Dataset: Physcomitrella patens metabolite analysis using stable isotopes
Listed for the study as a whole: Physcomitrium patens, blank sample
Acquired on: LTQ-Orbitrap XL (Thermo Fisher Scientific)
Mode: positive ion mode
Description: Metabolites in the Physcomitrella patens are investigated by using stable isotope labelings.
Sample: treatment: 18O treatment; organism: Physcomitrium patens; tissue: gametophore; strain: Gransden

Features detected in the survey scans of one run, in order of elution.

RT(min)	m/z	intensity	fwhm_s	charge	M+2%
21.78	199.014	6.1e4	12	-	-
21.78	362.207	4.2e4	9	-	-
21.78	342.999	3.9e4	12	-	-
21.78	904.158	3.5e4	12	1	-
21.78	225.061	2.9e4	32	-	-
21.78	220.528	2.3e4	15	-	-
21.80	229.118	2.2e4	7	-	-
21.84	288.144	8.3e4	14	1	-
21.84	432.678	6.8e4	8	2	-
21.84	433.680	6.6e4	8	2	-
21.84	431.676	6.0e4	8	2	-
21.84	434.682	3.3e4	8	2	-
21.87	380.653	2.1e4	21	2	-
21.90	170.118	9.0e4	8	1	-
21.90	652.412	2.8e4	8	-	-
21.90	278.046	2.0e4	31	-	-
21.94	306.999	4.9e4	32	-	-
21.94	378.649	2.8e4	19	2	-
21.94	379.651	2.8e4	20	2	-
21.94	436.182	2.6e4	11	-	-
21.94	290.196	2.5e4	24	-	-
21.94	368.155	2.1e4	9	-	-
21.94	332.197	2.0e4	7	-	-
21.98	357.062	2.6e4	31	1	14
21.98	386.016	2.5e4	28	-	-
21.98	357.215	2.4e4	9	2	-
22.01	161.117	5.1e4	15	-	-
22.05	649.251	2.6e4	9	-	-
22.08	232.980	6.0e4	28	-	-
22.12	834.361	7.3e4	9	-	-
22.12	820.383	7.0e4	9	1	84
22.12	143.107	4.8e4	16	-	-
22.12	462.083	3.7e4	9	-	-
22.12	355.139	3.7e4	9	-	-
22.12	433.129	3.6e4	9	-	-
22.12	431.153	3.1e4	11	-	-
22.12	462.176	2.9e4	9	-	-
22.12	803.356	2.5e4	9	-	-
22.12	805.361	2.5e4	9	-	-
22.12	460.172	2.3e4	9	-	-
22.12	127.039	2.2e4	18	-	-
22.16	147.138	1.1e5	14	1	-
22.16	149.143	6.8e4	14	1	-
22.20	579.272	6.0e4	18	1	80
22.20	651.268	4.4e4	20	-	-
22.20	657.281	3.4e4	18	-	-
22.20	577.267	3.0e4	18	-	-
22.20	583.280	2.2e4	18	-	-
22.20	290.161	2.0e4	18	-	-
22.24	318.192	5.9e4	20	1	-
22.31	614.154	3.0e4	15	1	64
22.31	585.200	2.7e4	13	-	-
22.31	813.366	2.4e4	8	-	-
22.31	412.234	2.0e4	15	-	-
22.35	364.225	1.6e5	8	1	-
22.35	845.303	1.1e5	8	1	54
22.35	448.105	1.0e5	13	-	-
22.35	843.298	7.4e4	8	1	-
22.35	417.175	6.9e4	13	1	-
22.35	341.161	6.3e4	11	1	-
22.35	419.179	5.8e4	13	1	-
22.35	423.155	5.2e4	8	-	-
22.35	1202.597	4.5e4	8	-	-
22.35	635.274	4.4e4	20	1	72
22.35	127.040	4.2e4	6	-	-
22.35	343.165	4.0e4	8	-	-
22.35	419.151	3.9e4	13	-	-
22.35	815.342	3.8e4	8	-	-
22.35	217.074	3.8e4	11	-	-
22.35	315.182	3.5e4	8	-	-
22.35	453.122	3.4e4	13	-	-
22.35	218.076	3.4e4	11	-	-
22.35	836.442	3.3e4	13	-	-
22.35	465.157	3.2e4	13	1	73
22.35	422.153	3.1e4	8	-	-
22.35	421.155	2.9e4	13	-	-
22.35	187.061	2.9e4	8	-	-
22.35	447.117	2.9e4	13	1	-
22.35	213.040	2.9e4	11	-	-
22.35	639.283	2.8e4	18	1	79
22.35	237.150	2.7e4	11	-	-
22.35	811.362	2.7e4	8	-	-
22.35	813.337	2.6e4	8	-	-
22.35	433.149	2.5e4	6	-	-
22.35	317.186	2.4e4	8	-	-
22.35	426.235	2.3e4	11	-	-
22.35	111.117	2.2e4	11	-	-
22.35	842.290	2.2e4	8	-	-
22.35	396.189	2.1e4	13	-	-
22.38	436.183	2.6e4	11	-	-
22.38	485.090	2.2e4	20	-	-
22.38	490.231	2.2e4	8	-	-
22.41	432.152	8.4e4	11	-	-
22.41	346.214	7.8e4	9	-	-
22.41	212.165	4.4e4	9	-	-
22.41	374.146	3.3e4	9	-	-
22.45	158.003	1.2e5	13	-	-
22.49	520.265	2.5e4	10	-	-
22.49	518.261	2.3e4	10	-	-
22.58	393.176	9.8e4	12	1	-
22.58	410.202	8.7e4	12	1	-
22.58	438.197	7.6e4	10	1	27
22.58	403.160	2.6e4	10	-	-
22.58	145.122	2.5e4	12	-	-
22.62	158.003	1.4e5	26	-	-
22.62	438.234	7.9e4	15	1	16
22.62	475.218	3.5e4	10	-	-
22.62	477.222	2.5e4	10	-	-
22.66	449.112	1.3e5	12	1	67
22.66	249.061	1.0e5	12	1	15
22.66	436.342	5.0e4	314	1	-
22.66	129.128	4.9e4	12	-	-
22.66	445.172	3.7e4	10	-	-
22.66	447.176	3.6e4	10	-	-
22.66	417.174	3.2e4	12	-	-
22.66	462.198	3.0e4	10	-	-
22.66	448.104	2.8e4	10	-	-
22.66	462.177	2.4e4	9	-	-
22.66	419.178	2.3e4	12	-	-
22.66	460.173	2.3e4	10	-	-
22.66	444.259	2.3e4	10	-	-
22.66	464.203	2.2e4	17	-	-
22.66	845.302	2.1e4	14	-	-
22.70	266.103	3.0e4	9	-	-
22.70	490.230	2.6e4	12	1	106
22.73	183.127	6.6e4	12	-	-
22.73	181.123	5.0e4	12	-	-
22.73	185.131	2.2e4	12	-	-
22.73	416.374	2.1e4	323	-	-
22.78	141.959	7.3e4	353	-	-
22.78	149.045	6.5e4	203	-	-
22.82	182.985	1.5e5	24	1	-
22.82	171.149	1.3e5	12	-	-
22.82	404.155	1.1e5	10	1	-
22.82	367.160	9.9e4	12	-	-
22.82	349.149	5.3e4	12	-	-
22.82	432.187	4.9e4	10	-	-
22.82	635.271	4.7e4	14	1	108
22.82	387.213	4.5e4	10	-	-
22.82	342.155	3.4e4	10	-	-
22.82	639.280	2.8e4	14	1	71
22.82	421.079	2.1e4	10	-	-
22.86	290.160	2.6e4	14	-	-
22.90	145.122	5.5e4	14	1	-
22.90	404.182	5.0e4	10	1	-
22.90	406.186	3.2e4	10	-	-
22.94	447.095	1.2e5	10	1	10
22.94	375.165	6.7e4	10	-	-
22.94	415.157	4.3e4	10	-	-
22.94	357.154	2.1e4	10	-	-
22.98	412.181	6.5e4	10	-	-
23.02	306.191	2.8e4	22	1	-
23.06	430.171	6.7e4	10	-	-
23.06	395.134	2.8e4	10	-	-
23.10	171.149	1.3e5	19	-	-
23.10	653.270	1.3e5	12	1	89
23.10	651.266	8.8e4	10	1	-
23.10	657.279	8.3e4	10	1	44
23.14	145.122	8.9e4	10	-	-
23.14	447.095	8.6e4	12	1	-
23.14	375.165	5.6e4	10	-	-
23.14	555.290	4.9e4	10	1	66
23.14	367.274	4.1e4	10	-	-
23.14	553.286	3.6e4	12	1	-
23.14	357.154	3.2e4	10	-	-
23.14	424.218	2.3e4	10	-	-
23.14	446.087	2.1e4	10	-	-
23.14	541.265	2.1e4	23	1	65
23.18	195.149	2.9e4	9	-	-
23.22	158.003	1.3e5	21	-	-
23.22	225.061	2.5e4	40	-	-
23.25	376.223	1.4e5	9	1	-
23.25	378.227	8.2e4	11	1	-
23.29	412.218	1.3e5	9	1	-
23.29	414.222	9.1e4	9	1	-
23.29	231.050	6.7e4	11	1	-
23.29	449.111	5.7e4	9	-	-
23.29	249.060	5.3e4	11	-	-
23.29	451.115	4.1e4	9	-	-
23.29	354.176	3.3e4	11	1	24
23.29	129.127	2.4e4	9	-	-
23.29	434.202	2.1e4	9	-	-
23.33	440.249	7.8e4	11	1	63
23.33	404.182	4.6e4	12	-	-
23.33	765.359	3.7e4	12	-	-
23.33	763.355	3.2e4	7	-	-
23.33	767.364	3.1e4	12	-	-
23.33	576.302	2.8e4	25	1	44
23.33	364.233	2.3e4	14	-	-
23.33	761.351	2.3e4	7	-	-
23.37	450.197	1.3e5	11	1	67
23.37	415.160	8.5e4	10	1	-
23.37	417.164	5.2e4	11	-	-
23.37	433.171	5.1e4	10	-	-
23.37	435.175	4.3e4	10	-	-
23.37	406.186	3.2e4	10	-	-
23.41	440.213	1.0e5	35	1	48
23.41	405.176	3.7e4	35	-	-
23.41	623.260	3.4e4	11	1	103
23.41	627.269	2.4e4	9	-	-
23.41	621.256	2.1e4	13	-	-
23.45	455.191	5.6e4	10	-	-
23.45	492.233	4.3e4	10	-	-
23.45	490.229	3.5e4	10	-	-
23.45	127.112	2.8e4	11	-	-
23.45	617.261	2.4e4	10	-	-
23.48	1119.064	1.5e5	10	1	-
23.48	457.207	1.1e5	10	1	63
23.48	492.244	5.1e4	10	-	-
23.48	494.249	4.6e4	10	1	50
23.48	457.196	3.3e4	15	-	-
23.48	1397.829	2.2e4	7	-	-
23.48	356.170	2.2e4	16	-	-
23.51	182.985	1.6e5	190	-	-
23.51	158.003	1.5e5	105	-	-
23.51	171.149	1.4e5	121	-	-
23.51	318.139	1.1e5	7	2	-
23.51	319.141	8.8e4	7	2	-
23.51	1393.328	8.5e4	9	2	-
23.51	1114.263	7.3e4	11	-	-
23.51	320.144	6.7e4	12	2	-
23.51	1393.078	6.4e4	7	2	-
23.51	1126.650	5.6e4	9	1	-
23.51	1126.050	5.5e4	9	1	-
23.51	183.188	5.3e4	7	-	-
23.51	1126.850	4.8e4	9	-	-
23.51	199.029	4.8e4	668	-	-
23.51	321.146	4.7e4	9	2	-
23.51	183.190	4.4e4	7	-	-
23.51	183.182	4.2e4	7	-	-
23.51	1127.250	4.2e4	9	-	-
23.51	1125.849	4.1e4	7	-	-
23.51	1126.250	3.1e4	9	-	-
23.51	101.107	3.0e4	10	-	-
23.51	1125.451	2.2e4	5	-	-
23.54	321.217	8.8e4	7	-	-
23.54	1126.450	5.4e4	9	1	17
23.54	441.197	3.7e4	7	-	-
23.54	1125.650	3.2e4	7	-	-
23.54	1392.828	3.0e4	9	-	-
23.54	443.201	2.6e4	7	-	-
23.54	938.375	2.5e4	7	-	-
23.54	1397.577	2.3e4	11	-	-
23.57	358.175	2.1e4	14	-	-
23.60	110.020	7.3e4	335	-	-
23.60	232.980	7.0e4	26	-	-
23.60	1104.256	4.8e4	8	1	17
23.60	1104.456	4.4e4	8	1	-
23.60	1111.661	3.1e4	8	-	-
23.60	1104.858	3.0e4	11	1	-
23.60	1105.058	2.9e4	8	-	-
23.60	1112.062	2.4e4	13	-	-
23.60	1111.462	2.4e4	8	1	-
23.60	1112.262	2.0e4	11	-	-
23.60	1111.862	2.0e4	12	1	-
23.64	1100.657	1.5e5	9	-	-
23.64	354.176	1.2e5	9	1	-
23.64	1100.456	9.4e4	9	-	-
23.64	356.180	5.4e4	9	-	-
23.64	1100.256	4.9e4	9	-	-
23.64	1376.070	3.3e4	9	2	-
23.64	1376.321	2.5e4	13	2	-
23.68	466.192	1.0e5	11	1	-
23.68	431.155	2.5e4	19	1	-
23.71	225.149	1.3e5	11	1	-
23.71	477.211	1.2e5	11	1	-
23.71	518.260	9.6e4	11	1	91
23.71	227.153	8.8e4	11	-	-
23.71	179.143	6.3e4	11	-	-
23.71	570.152	6.0e4	11	1	-
23.71	568.148	5.8e4	11	-	-
23.71	455.191	5.2e4	11	-	-
23.71	353.201	2.5e4	11	-	-
23.71	249.060	2.1e4	11	-	-
23.75	409.207	1.3e5	28	1	-
23.75	411.211	9.2e4	26	1	11
23.75	457.196	3.9e4	13	-	-
23.75	522.268	3.2e4	11	-	-
23.75	437.181	3.1e4	8	-	-
23.75	229.157	3.0e4	8	-	-
23.75	439.185	2.2e4	8	-	-
23.78	426.234	1.4e5	28	1	-
23.78	428.238	1.0e5	28	1	-
23.78	391.196	8.8e4	28	1	-
23.78	393.201	6.1e4	14	1	-
23.78	155.107	5.2e4	18	-	-
23.81	404.155	6.8e4	10	-	-
23.81	367.616	2.9e4	26	-	-
23.81	365.612	2.9e4	28	2	-
23.81	368.619	2.3e4	24	2	-
23.85	319.141	2.3e4	14	-	-
23.88	347.103	3.6e4	24	-	-
23.88	436.172	2.8e4	10	-	-
23.88	348.105	2.6e4	24	-	-
23.91	452.213	6.2e4	14	1	-
23.91	287.233	5.7e4	14	1	-
23.91	302.020	4.5e4	251	-	-
23.91	452.064	3.7e4	10	1	-
23.91	345.099	3.0e4	24	2	-
23.91	402.176	2.9e4	10	-	-
23.91	201.008	2.8e4	24	-	-
23.91	226.535	2.0e4	8	-	-
23.94	645.293	4.7e4	28	1	-
23.97	682.334	1.1e5	20	1	75
23.97	466.192	7.6e4	10	-	-
23.97	680.329	7.6e4	20	1	-
23.97	654.302	6.7e4	24	1	100
23.97	686.342	6.7e4	22	1	36
23.97	652.298	5.5e4	26	1	-
23.97	658.311	4.8e4	26	1	41
23.97	251.185	4.3e4	24	-	-
23.97	356.170	3.4e4	10	-	-
23.97	366.614	3.4e4	26	2	-
23.97	346.101	3.3e4	26	2	-
23.97	358.175	2.6e4	10	-	-
23.97	547.186	2.1e4	8	-	-
24.01	397.195	3.7e4	10	-	-
24.04	395.191	4.9e4	12	1	-
24.04	412.218	2.3e4	10	-	-
24.04	454.217	2.1e4	27	-	-
24.11	481.400	1.2e5	8	1	-
24.11	544.396	6.0e4	8	-	-
24.11	342.264	4.0e4	8	-	-
24.14	416.192	7.7e4	11	-	-
24.14	335.113	4.1e4	11	-	-
24.14	425.053	3.6e4	11	-	-
24.14	366.176	2.3e4	11	-	-
24.18	653.270	6.8e4	23	1	89
24.18	651.266	4.3e4	25	1	-
24.18	657.279	3.9e4	25	1	51
24.18	231.050	2.3e4	11	-	-
24.22	417.176	2.9e4	9	-	-
24.26	409.207	4.1e4	23	-	-
24.26	1119.265	2.4e4	17	-	-
24.30	1118.664	3.0e4	17	-	-
24.30	498.254	2.7e4	10	1	28
24.30	411.211	2.7e4	23	1	-
24.30	1118.063	2.0e4	14	-	-
24.34	468.208	5.3e4	12	-	-
24.34	494.251	4.6e4	10	-	-
24.34	426.212	2.6e4	12	-	-
24.34	1118.462	2.1e4	21	1	-
24.38	649.251	2.1e4	12	1	-
24.46	202.144	2.7e4	12	-	-
24.46	247.202	2.5e4	12	-	-
24.50	1115.665	8.1e4	18	1	-
24.50	1114.864	5.6e4	18	-	-
24.50	1114.463	2.2e4	21	-	-
24.54	1115.464	9.8e4	16	-	-
24.54	1115.264	8.7e4	16	1	16
24.54	1115.865	8.4e4	16	1	-
24.54	1116.066	7.8e4	16	1	-
24.54	461.238	4.4e4	9	-	-
24.54	172.956	3.7e4	1191	-	-
24.54	478.265	2.4e4	9	-	-
24.54	1101.458	2.2e4	12	1	-
24.58	498.218	2.4e4	9	-	-
24.58	1101.257	2.0e4	14	-	-
24.65	390.212	2.1e4	10	-	-
24.71	319.141	8.1e4	11	2	-
24.71	320.144	5.7e4	13	2	-
24.71	318.139	5.3e4	11	2	-
24.71	321.146	5.2e4	11	2	-
24.71	346.101	3.8e4	23	-	-
24.71	404.192	3.4e4	9	-	-
24.71	352.233	2.2e4	56	-	-
24.71	595.254	2.1e4	9	-	-
24.74	593.250	2.8e4	9	-	-
24.74	571.087	2.2e4	9	1	-
24.74	485.227	2.0e4	7	-	-
24.77	684.338	8.1e4	19	1	78
24.77	654.302	6.3e4	19	1	98
24.77	658.311	5.3e4	19	1	34
24.77	366.614	5.2e4	15	2	-
24.77	652.298	4.9e4	19	1	-
24.77	367.617	4.4e4	21	2	-
24.77	368.619	4.0e4	18	2	-
24.77	365.612	3.5e4	18	2	-
24.77	688.346	2.4e4	19	1	17
24.80	428.228	1.2e5	9	1	-
24.80	464.213	2.4e4	9	1	73
24.84	269.226	2.4e4	9	-	-
24.87	366.191	5.8e4	11	1	-
24.90	309.108	1.4e5	9	1	-
24.90	311.112	9.9e4	9	1	12
24.90	682.333	8.8e4	19	1	-
24.90	680.329	6.6e4	19	1	-
24.90	691.195	4.4e4	11	1	95
24.90	347.103	4.0e4	21	2	-
24.90	689.191	3.4e4	11	1	-
24.90	348.105	3.2e4	21	1	-
24.90	345.099	3.1e4	23	2	-
24.90	695.203	2.8e4	11	1	42
24.96	506.223	3.3e4	8	-	-
24.96	508.228	2.0e4	8	-	-
25.03	623.260	3.1e4	21	1	74
25.03	621.256	2.1e4	21	1	-
25.07	454.228	3.2e4	21	1	41
25.07	369.143	2.3e4	10	-	-
25.11	438.233	2.7e4	12	-	-
